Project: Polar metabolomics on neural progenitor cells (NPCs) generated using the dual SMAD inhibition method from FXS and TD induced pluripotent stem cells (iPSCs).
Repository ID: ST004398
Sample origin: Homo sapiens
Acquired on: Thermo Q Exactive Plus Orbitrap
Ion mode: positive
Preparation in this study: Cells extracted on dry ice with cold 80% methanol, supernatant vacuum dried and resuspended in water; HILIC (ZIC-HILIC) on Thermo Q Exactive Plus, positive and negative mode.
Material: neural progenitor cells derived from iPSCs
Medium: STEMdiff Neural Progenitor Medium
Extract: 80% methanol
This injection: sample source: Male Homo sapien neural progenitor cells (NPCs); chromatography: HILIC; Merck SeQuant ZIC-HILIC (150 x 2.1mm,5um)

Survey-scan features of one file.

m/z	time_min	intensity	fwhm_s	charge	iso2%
86.097	4.28	3.9e6	4	-	-
88.022	4.28	6.4e5	137	-	-
140.038	4.30	1.3e6	20	-	-
87.045	4.30	1.3e6	9	-	-
86.097	4.33	3.3e6	14	-	-
130.159	4.38	2.0e6	57	-	-
136.062	4.40	2.7e6	10	1	-
202.107	4.40	2.5e6	20	1	-
246.114	4.40	9.0e5	18	-	-
463.208	4.40	5.8e5	14	-	-
220.118	4.42	1.0e8	20	1	-
90.055	4.42	7.4e5	13	-	-
324.091	4.42	6.3e5	18	-	-
137.046	4.47	2.0e6	6	-	-
242.100	4.49	1.0e7	18	1	-
184.097	4.49	1.0e6	20	-	-
258.074	4.49	6.8e5	20	1	-
245.095	4.49	6.2e5	20	1	-
86.097	4.54	4.8e6	7	-	-
90.055	4.54	8.3e5	7	-	-
137.046	4.57	2.8e6	9	1	-
114.066	4.59	4.1e6	16	1	-
73.077	4.59	1.6e6	26	-	-
218.139	4.68	3.3e6	17	1	-
86.097	4.71	4.4e6	7	-	-
73.077	4.71	1.5e6	6	-	-
97.076	4.71	1.4e6	28	1	-
72.081	4.71	1.3e6	24	-	-
132.066	4.71	8.1e5	24	-	-
345.087	4.73	6.4e5	17	1	-
166.086	4.80	6.0e7	14	1	-
120.081	4.80	3.5e7	13	1	-
103.055	4.80	2.4e6	13	1	-
210.050	4.80	1.1e6	16	1	-
234.077	4.80	1.0e6	56	-	-
118.065	4.80	8.8e5	14	1	6
144.081	4.80	6.4e5	14	1	-
92.037	4.83	7.6e5	44	-	-
97.076	4.85	1.2e6	24	-	-
114.066	4.90	9.5e5	34	-	-
74.061	4.92	5.7e5	64	-	-
88.076	4.97	7.2e6	7	1	-
294.155	4.97	6.9e5	23	1	-
123.055	4.99	3.6e6	61	-	-
88.076	5.04	7.6e6	10	1	-
112.051	5.07	8.1e6	16	1	-
228.098	5.21	1.4e6	19	1	-
86.097	5.23	1.2e7	10	1	-
73.077	5.26	1.6e6	7	-	-
97.076	5.26	1.1e6	6	-	-
101.108	5.26	6.7e5	26	-	-
132.102	5.28	3.9e7	13	1	-
86.097	5.28	1.5e7	14	1	-
133.105	5.28	2.8e6	13	1	-
72.081	5.28	1.6e6	39	-	-
104.071	5.28	1.4e6	180	-	-
235.075	5.30	6.1e5	13	-	-
116.071	5.33	9.3e5	75	-	-
283.070	5.35	6.7e5	7	-	-
152.057	5.40	9.4e5	10	-	-
219.097	5.42	4.0e6	13	-	-
162.076	5.42	1.7e6	13	-	-
130.050	5.45	1.1e6	14	-	-
198.087	5.47	6.7e6	13	1	-
450.193	5.47	1.4e6	30	-	-
204.123	5.52	3.2e7	15	1	1
239.056	5.52	1.3e6	6	-	-
239.158	5.52	1.1e6	7	-	-
118.086	5.52	7.0e5	8	-	-
477.233	5.54	1.2e6	13	-	-
238.986	5.54	1.1e6	15	-	-
954.403	5.54	9.6e5	15	1	-
312.195	5.54	9.1e5	21	-	-
715.303	5.56	1.0e7	14	1	19
86.097	5.56	9.0e6	20	-	-
237.318	5.56	1.2e6	17	-	-
239.106	5.59	1.2e9	18	1	4
477.204	5.59	3.0e8	17	1	7
132.102	5.59	1.7e7	18	-	-
240.104	5.59	6.9e6	18	-	-
99.091	5.59	1.3e6	17	-	-
240.914	5.59	1.1e6	15	-	-
370.200	5.61	5.9e6	18	1	7
953.401	5.61	2.4e6	14	-	-
953.901	5.61	7.2e5	7	-	-
119.300	5.61	6.0e5	17	-	-
239.145	5.63	2.0e6	8	-	-
239.082	5.63	1.7e6	21	-	-
239.133	5.63	1.6e6	15	-	-
239.070	5.63	1.2e6	13	-	-
239.075	5.63	9.1e5	13	-	-
152.037	5.63	7.7e5	17	-	-
92.037	5.63	6.9e5	57	-	-
481.206	5.63	6.6e5	15	-	-
239.060	5.63	6.4e5	14	-	-
174.149	5.66	6.1e5	17	-	-
118.086	5.68	3.5e6	14	1	-
133.032	5.68	3.1e6	6	1	-
104.107	5.70	9.8e5	6	-	-
284.164	5.73	8.8e6	28	1	5
388.157	5.75	2.5e6	11	1	-
975.383	5.75	1.5e6	25	1	29
98.072	5.75	6.8e5	124	-	-
150.058	5.77	1.5e7	13	1	4
737.285	5.77	5.3e6	16	1	17
133.032	5.77	4.6e6	10	1	6
104.053	5.77	1.5e6	11	-	-
515.161	5.77	1.4e6	16	-	-
443.196	5.77	1.1e6	13	1	-
248.149	5.77	6.9e5	13	-	-
499.187	5.80	8.5e6	16	1	9
130.159	5.80	1.9e6	46	1	-
342.169	5.80	6.9e5	35	1	-
188.071	5.82	2.2e6	16	1	-
327.206	5.82	2.2e6	21	1	-
189.087	5.82	9.8e5	13	1	-
302.114	5.82	5.8e5	20	-	-
205.097	5.84	2.3e6	16	1	-
261.088	5.87	1.3e7	20	1	4
277.062	5.87	4.6e6	24	1	9
148.060	5.87	1.2e6	14	-	-
104.071	5.87	9.9e5	13	-	-
106.050	5.87	6.3e5	14	-	-
283.070	5.96	1.0e6	26	1	4
482.191	5.99	6.9e5	13	1	-
112.051	6.01	4.0e6	14	1	3
86.097	6.01	2.5e6	7	-	-
244.093	6.01	2.0e6	14	1	-
74.097	6.03	4.1e6	51	-	-
123.055	6.03	3.2e6	46	-	-
144.982	6.03	1.2e6	6	-	-
107.061	6.03	8.9e5	41	-	-
266.075	6.08	7.1e5	16	1	-
86.097	6.11	2.0e6	36	-	-
88.076	6.13	2.5e6	44	-	-
100.112	6.13	8.6e5	128	-	-
123.041	6.23	7.9e5	36	-	-
194.048	6.25	6.7e5	23	1	-
282.120	6.27	7.3e5	17	1	-
128.954	6.27	6.3e5	26	-	-
81.045	6.32	6.3e5	17	-	-
189.123	6.37	5.5e6	13	1	-
127.050	6.37	3.2e6	13	1	2
104.107	6.37	1.2e6	6	-	-
72.081	6.39	1.3e7	7	1	-
104.071	6.39	1.2e6	40	1	-
74.061	6.39	5.8e5	39	-	-
118.087	6.42	3.3e7	11	1	-
72.081	6.44	1.3e7	6	1	-
88.076	6.49	2.5e6	30	-	-
306.081	6.49	1.3e6	16	1	-
284.099	6.51	1.0e6	13	1	-
152.057	6.51	8.9e5	16	-	-
116.071	6.54	1.9e8	4	-	-
130.159	6.56	1.9e6	17	-	-
116.060	6.58	7.8e5	9	-	-
117.074	6.61	3.4e7	7	1	-
70.066	6.61	7.1e6	6	-	-
354.169	6.61	1.5e6	17	1	-
116.079	6.61	7.7e5	16	-	-
116.081	6.61	6.3e5	16	-	-
160.035	6.63	1.6e6	14	-	-
92.037	6.63	6.3e5	38	-	-
116.071	6.65	6.4e8	14	1	-
117.068	6.65	2.6e6	8	1	-
71.069	6.65	1.8e6	13	-	-
368.166	6.65	9.7e5	8	1	-
116.681	6.65	6.2e5	13	-	-
70.066	6.68	8.1e6	7	-	-
72.081	6.68	2.0e6	8	-	-
157.097	6.68	1.6e6	16	1	-
115.465	6.68	5.9e5	13	-	-
116.058	6.70	1.9e6	8	-	-
116.084	6.70	1.4e6	13	-	-
73.077	6.70	1.3e6	6	-	-
116.082	6.70	7.3e5	18	-	-
117.074	6.72	3.4e7	7	1	-
136.076	6.72	3.2e6	7	-	-
234.077	6.72	1.1e6	87	1	-
250.051	6.72	6.1e5	41	-	-
116.076	6.75	2.1e6	20	-	-
226.045	6.77	1.1e6	14	1	-
116.077	6.77	1.1e6	11	-	-
182.081	6.80	1.7e7	14	1	-
136.076	6.80	3.7e6	9	1	-
165.055	6.80	3.6e6	14	1	-
147.044	6.80	7.2e5	14	-	-
119.049	6.80	6.9e5	14	1	-
74.097	6.82	3.4e6	28	-	-
123.044	6.82	1.3e6	14	1	-
144.982	6.84	8.3e5	9	-	-
72.081	6.89	2.0e6	11	-	-
88.076	6.91	2.5e6	10	-	-
123.041	6.91	8.7e5	37	1	-
122.081	7.01	1.6e6	16	1	-
113.108	7.01	1.1e6	11	-	-
158.096	7.01	7.3e5	56	1	-
128.954	7.03	7.3e5	24	-	-
162.112	7.06	5.5e7	13	1	1
123.055	7.08	3.1e6	38	-	-
